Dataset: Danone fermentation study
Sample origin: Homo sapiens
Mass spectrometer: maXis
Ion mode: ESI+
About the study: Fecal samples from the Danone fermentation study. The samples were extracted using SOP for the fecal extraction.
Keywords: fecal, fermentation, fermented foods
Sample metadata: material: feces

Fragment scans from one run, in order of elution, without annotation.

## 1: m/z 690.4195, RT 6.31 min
87.0492 22
89.0612 59
121.0635 19
133.0876 62
147.0865 22
177.1108 35
199.1067 16
221.1384 18
261.2230 43
337.1050 37
375.2382 33
376.2527 17
379.1518 92
385.1721 19
551.2984 20
595.3304 19
652.8977 21
679.4256 31
687.9356 211
688.4475 121
688.5240 37
690.4188 999

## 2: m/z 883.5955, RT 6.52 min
879.6461 24
880.6528 23
881.6437 7
883.5972 999

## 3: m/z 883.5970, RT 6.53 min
178.1178 6
862.6212 5
879.6532 24
880.6431 13
881.5741 10
881.6516 5
883.5977 999

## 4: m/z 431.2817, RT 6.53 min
85.1030 22
89.0594 57
133.0852 74
155.0994 34
166.0847 13
177.1131 34
221.1365 19
232.1290 13
428.7698 13
429.2365 12
429.3190 287
431.2811 999

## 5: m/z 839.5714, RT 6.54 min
133.0870 6
501.2610 5
835.6227 18
836.6221 14
839.5717 999

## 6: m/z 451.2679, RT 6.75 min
83.0830 14
119.0807 15
144.0739 18
145.1034 28
151.0891 15
183.2067 15
188.0990 13
207.1737 29
220.1313 16
257.1889 15
291.2661 13
317.2008 43
351.1895 22
351.6918 13
369.2584 15
389.3399 13
395.1868 17
413.3766 27
435.3676 13
442.7971 20
449.2553 48
451.2675 999

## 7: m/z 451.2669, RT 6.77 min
133.0870 24
149.0640 13
165.0813 17
166.0899 12
167.1083 12
185.1306 11
207.1729 19
217.1156 13
293.1711 12
317.2135 18
351.1954 19
357.1993 14
374.3237 11
395.1976 18
395.2368 14
413.3050 13
416.7362 14
419.2376 23
430.4366 15
433.3330 15
449.2510 49
451.2666 999

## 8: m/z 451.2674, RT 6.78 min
89.0612 42
97.0641 35
103.0380 43
140.0620 28
153.1219 39
173.0297 31
183.2086 51
210.0529 34
237.0037 28
241.2042 41
253.1274 27
254.8975 35
297.0197 39
319.1892 43
356.8764 36
371.3283 27
385.2019 28
403.3063 34
409.1667 29
413.1861 36
449.2488 72
451.2650 999

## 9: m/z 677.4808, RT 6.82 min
141.9829 15
201.0739 12
201.9886 11
325.2009 14
337.1018 96
338.1152 14
355.2875 34
360.2272 13
365.1340 155
366.1390 22
414.2111 9
520.7931 9
556.2759 10
619.4376 10
673.9075 11
674.4602 14
674.8629 10
675.2520 13
675.3777 9
675.4385 29
675.6805 11
677.4797 999

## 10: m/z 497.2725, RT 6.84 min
155.1056 10
166.9354 10
283.1774 11
300.9268 11
311.2594 12
317.7035 12
331.2297 11
395.2011 14
397.2343 12
441.2087 44
446.6996 12
457.3656 11
460.1806 12
479.3994 29
480.3914 17
481.3761 10
483.1147 11
494.2701 11
494.3307 14
495.3080 27
495.3476 18
497.2733 999

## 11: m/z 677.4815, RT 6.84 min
133.0845 13
144.0972 16
209.1627 12
336.9265 12
337.1068 134
365.1362 288
366.1412 47
570.2726 12
661.4496 18
674.5154 12
674.9440 12
675.4414 13
677.4813 999

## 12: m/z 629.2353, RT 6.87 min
89.0592 106
128.1483 30
133.0799 69
177.1105 34
180.1112 33
261.1111 164
311.2595 31
325.1958 111
326.2010 49
337.1041 52
395.3643 31
409.1243 171
410.0507 34
410.1337 34
507.1926 75
611.4809 55
626.0103 118
626.3407 94
626.6766 95
627.4083 43
627.4485 35
629.2333 999

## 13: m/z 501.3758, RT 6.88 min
98.1040 11
117.0651 13
226.9490 15
231.0218 11
499.3726 266
501.3775 999

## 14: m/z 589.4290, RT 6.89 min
117.0831 9
133.0893 20
136.0959 10
178.1280 14
186.9126 7
189.0189 7
190.1602 7
261.1106 9
317.2432 7
333.1210 7
337.0996 8
524.8085 7
527.0609 11
543.0737 8
543.2081 7
586.3774 9
586.5974 7
587.3270 11
587.3849 15
587.4170 15
587.7009 9
589.4293 999

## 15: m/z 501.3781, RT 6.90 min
85.1017 8
105.0333 16
137.1055 9
186.9168 14
226.9541 10
295.1985 10
312.2140 11
358.9339 8
363.0862 8
367.2122 10
493.8435 9
498.3857 17
498.9520 8
499.3726 189
501.3748 999

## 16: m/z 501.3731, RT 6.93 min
157.0963 6
173.0212 7
173.1295 9
221.1386 6
226.9483 23
235.1331 8
265.1100 8
271.1406 7
288.1601 7
305.1502 6
369.8743 6
383.2535 8
385.2720 9
387.2343 7
392.0151 9
441.5290 7
465.2794 7
476.8696 7
498.3774 9
499.3122 25
499.3779 115
501.3755 999

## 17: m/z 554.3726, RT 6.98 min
81.0301 23
115.0736 14
117.0888 29
124.0824 13
149.0638 16
164.0892 15
166.0845 14
175.1322 15
208.8914 14
215.1499 13
219.1069 14
229.0672 13
244.1708 29
273.1205 15
314.9720 12
393.0124 15
543.8782 20
551.3557 15
551.6424 17
551.8906 13
552.3216 13
554.3725 999

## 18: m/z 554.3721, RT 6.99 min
89.0610 43
106.0491 14
117.0922 16
133.0879 13
157.1029 14
213.1020 11
226.9441 16
243.9376 11
262.2270 11
337.0979 14
384.2275 16
415.9474 13
423.2179 14
451.3706 15
458.2523 12
474.5419 11
544.3887 13
551.2486 15
551.3059 12
551.3818 16
551.6341 18
554.3748 999

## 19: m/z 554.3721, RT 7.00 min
77.0610 16
82.0338 15
83.0860 19
99.0804 31
117.0909 43
127.1433 16
178.1681 15
186.1274 47
244.1688 27
263.1718 15
273.6958 17
274.1720 17
283.2516 21
328.2409 16
369.2062 18
524.2766 29
529.6176 15
544.3787 25
546.4578 20
551.3356 35
552.3506 18
554.3723 999

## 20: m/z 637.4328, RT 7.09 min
170.0780 29
174.1217 29
230.1150 30
283.2740 30
316.8596 32
325.1992 417
326.2094 111
337.1067 253
394.8877 45
423.2414 28
441.3138 30
468.3412 28
515.8315 30
560.3090 38
580.8602 32
633.4532 36
634.4094 121
634.4635 337
635.1611 30
635.3625 29
635.4616 168
637.4298 999

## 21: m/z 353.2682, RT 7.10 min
77.0053 97
103.0393 94
125.0211 52
193.0008 65
226.1283 58
233.0411 81
233.0768 71
310.2000 84
333.2088 126
334.2997 61
351.1513 71
351.1973 181
353.2695 999

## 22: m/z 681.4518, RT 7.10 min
100.1192 53
171.2103 50
181.0065 56
191.0765 50
192.1175 49
240.9290 64
337.1044 747
338.1148 195
339.1022 76
353.2656 76
365.1367 999
365.1801 71
365.2097 52
366.1397 292
367.1428 78
615.4323 52
677.4722 117
678.4937 356
678.8935 50
679.3995 94
679.4749 143
681.4592 916

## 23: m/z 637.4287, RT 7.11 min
254.0827 31
283.2601 32
299.2030 45
312.3016 35
325.2012 339
328.9007 34
334.1605 35
337.1058 257
338.1071 58
347.1591 32
365.1448 64
463.2169 38
509.2721 52
611.3290 55
627.9251 44
633.4540 45
634.4044 59
634.4591 286
635.3414 39
635.4117 82
635.4577 132
637.4271 999

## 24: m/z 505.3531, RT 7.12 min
81.0312 33
133.0870 61
149.1323 33
186.0845 39
227.1342 42
239.1372 59
256.9493 42
414.8418 40
457.2527 33
457.2871 38
475.7537 36
500.5157 38
502.3782 821
503.2855 52
503.3800 300
505.3467 999

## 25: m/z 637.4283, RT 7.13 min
109.0644 34
157.0982 30
158.9632 41
216.1455 35
227.2453 32
231.0937 32
281.1318 29
300.8961 28
325.1947 189
326.2130 43
337.1056 304
338.1264 49
397.1774 35
509.2636 44
525.3004 31
551.8121 35
597.4628 29
627.3001 31
634.4626 130
635.4208 78
635.4644 52
637.4285 999

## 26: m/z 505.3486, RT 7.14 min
80.0590 39
101.0570 29
109.0983 22
117.0936 30
188.1031 29
254.9073 19
377.1922 36
378.2011 19
379.2831 27
423.2569 19
428.8623 25
429.2916 20
431.2582 26
439.9547 21
445.2945 23
450.2037 24
502.3787 363
503.2853 30
503.3557 102
503.3915 108
503.8286 32
505.3510 999

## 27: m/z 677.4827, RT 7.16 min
302.7013 21
337.1049 108
338.1086 57
365.1394 436
366.1349 94
415.2280 20
475.0644 24
494.3360 19
674.4207 22
675.4811 18
675.9495 18
677.4849 999

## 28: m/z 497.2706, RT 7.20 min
86.1032 21
90.9753 28
133.0857 24
159.1166 27
259.0952 32
270.0820 23
321.1345 28
329.0918 22
353.0655 27
365.1910 65
366.1941 23
385.1497 96
386.7202 21
437.3087 21
440.9474 21
441.2108 86
494.5666 136
495.1769 28
495.2554 224
495.3414 34
495.5681 53
497.2725 999

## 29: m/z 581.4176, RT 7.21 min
99.0827 416
105.0353 444
117.0940 999
118.0939 458
164.9287 430
219.1008 430
226.9481 402
233.1713 943
267.1554 680
305.1656 416
307.1761 444
325.0137 430
331.2104 638
389.2515 444
505.3308 500
572.8964 583
575.3846 624
579.3264 680
579.4042 666
581.4111 541

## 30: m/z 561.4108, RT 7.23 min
108.0867 134
117.0881 97
118.0970 48
137.1059 148
146.1123 88
158.9634 57
166.1279 52
175.1315 100
176.9166 40
190.1216 41
195.1478 52
204.1581 56
231.1563 41
262.1937 75
292.2209 44
321.8448 44
335.9083 44
378.3414 44
422.9091 48
450.2524 45
559.3842 999
